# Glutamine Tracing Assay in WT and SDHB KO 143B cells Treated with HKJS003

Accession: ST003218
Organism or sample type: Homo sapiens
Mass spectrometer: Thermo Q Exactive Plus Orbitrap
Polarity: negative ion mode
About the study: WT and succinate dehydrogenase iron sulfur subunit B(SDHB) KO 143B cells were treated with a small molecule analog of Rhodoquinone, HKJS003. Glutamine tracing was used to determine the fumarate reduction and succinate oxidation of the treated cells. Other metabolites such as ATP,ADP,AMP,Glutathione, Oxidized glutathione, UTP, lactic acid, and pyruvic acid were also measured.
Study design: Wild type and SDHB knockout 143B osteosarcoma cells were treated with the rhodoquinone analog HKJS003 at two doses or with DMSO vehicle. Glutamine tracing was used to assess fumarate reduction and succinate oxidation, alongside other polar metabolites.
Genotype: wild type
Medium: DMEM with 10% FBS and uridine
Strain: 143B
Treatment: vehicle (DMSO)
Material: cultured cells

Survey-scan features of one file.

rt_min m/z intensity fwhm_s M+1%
8.74 134.048 1.1e7 16 -
8.74 175.037 8.6e6 11 13
8.74 214.048 8.2e6 11 7
8.74 106.068 8.1e6 13 -
8.74 107.065 7.2e6 7 -
8.74 179.050 6.8e6 13 5
8.74 89.023 3.1e6 7 -
8.74 177.050 3.0e6 13 -
8.74 74.023 2.9e6 11 -
8.74 129.031 2.9e6 10 18
8.74 102.055 2.5e6 14 -
8.74 103.052 2.0e6 14 -
8.74 131.044 2.0e6 14 5
8.74 178.047 1.9e6 13 -
8.74 106.062 1.5e6 14 -
8.74 250.988 1.1e6 13 -
8.74 187.983 1.0e6 13 -
8.76 174.040 3.9e7 11 8
8.76 133.051 1.1e7 11 -
8.76 178.053 9.6e6 13 8
8.76 128.034 8.7e6 58 10
8.76 132.041 1.8e6 6 -
8.76 136.050 1.6e6 13 -
8.76 114.019 8.9e5 20 -
8.76 136.042 7.8e5 4 -
8.76 153.066 7.5e5 13 -
8.76 104.062 5.3e5 14 -
8.79 177.044 2.6e6 13 -
8.79 130.050 2.2e6 13 13
8.81 157.122 5.3e6 27 -
8.83 89.023 2.8e6 137 -
8.83 130.086 1.7e6 52 7
8.83 136.036 9.0e5 6 -
8.88 88.039 1.5e6 18 -
8.88 160.061 5.4e5 11 -
8.91 106.040 2.0e7 16 5
8.91 107.035 9.8e6 26 4
8.91 96.968 7.4e6 16 -
8.91 228.064 5.6e6 13 7
8.91 182.058 5.2e6 14 6
8.91 168.042 5.2e6 14 4
8.91 132.056 4.7e6 34 -
8.91 145.051 4.6e6 9 7
8.91 78.958 3.9e6 24 -
8.91 244.059 3.7e6 13 6
8.91 131.035 3.4e6 7 -
8.91 157.051 2.1e6 9 9
8.91 118.040 2.0e6 26 -
8.91 122.035 2.0e6 17 -
8.91 91.029 1.9e6 34 -
8.91 130.040 1.8e6 26 -
8.91 171.067 1.8e6 26 10
8.91 136.036 1.8e6 9 -
8.91 121.051 1.7e6 34 -
8.91 120.056 1.7e6 34 7
8.91 92.024 1.6e6 10 -
8.91 163.062 1.6e6 26 -
8.91 159.067 1.6e6 9 9
8.91 90.008 1.3e6 7 -
8.91 105.045 1.3e6 26 -
8.91 175.062 1.3e6 9 -
8.91 186.078 1.3e6 26 -
8.91 147.067 1.1e6 21 -
8.91 189.078 9.2e5 9 -
8.91 93.008 9.2e5 10 -
8.91 89.036 9.2e5 14 -
8.91 91.049 9.1e5 13 -
8.91 187.062 8.9e5 7 -
8.91 149.046 8.4e5 9 -
8.91 122.984 8.3e5 14 -
8.91 92.046 8.2e5 13 -
8.91 160.051 7.8e5 7 -
8.91 198.078 7.7e5 33 -
8.91 202.073 7.6e5 46 -
8.91 110.035 7.4e5 18 -
8.91 161.046 6.8e5 7 -
8.91 173.046 6.7e5 9 -
8.91 177.077 6.7e5 34 -
8.91 146.035 6.6e5 7 -
8.91 146.071 6.5e5 29 -
8.91 210.078 6.4e5 14 -
8.91 213.089 6.1e5 7 -
8.91 119.024 6.1e5 28 -
8.91 173.082 6.0e5 34 -
8.91 125.035 5.7e5 23 -
8.91 116.024 5.6e5 9 -
8.91 214.073 5.6e5 7 -
8.91 158.046 5.5e5 7 -
8.91 225.089 5.4e5 4 -
8.91 95.961 5.3e5 13 -
8.91 164.046 5.2e5 7 -
8.91 201.078 5.2e5 9 -
8.93 132.029 8.2e6 13 14
8.93 136.043 7.6e6 11 -
8.93 137.040 6.7e6 13 -
8.93 133.026 6.6e6 10 15
8.93 134.035 3.1e6 21 -
8.93 135.039 2.0e6 13 -
8.93 172.062 8.5e5 21 -
8.93 144.056 8.1e5 24 -
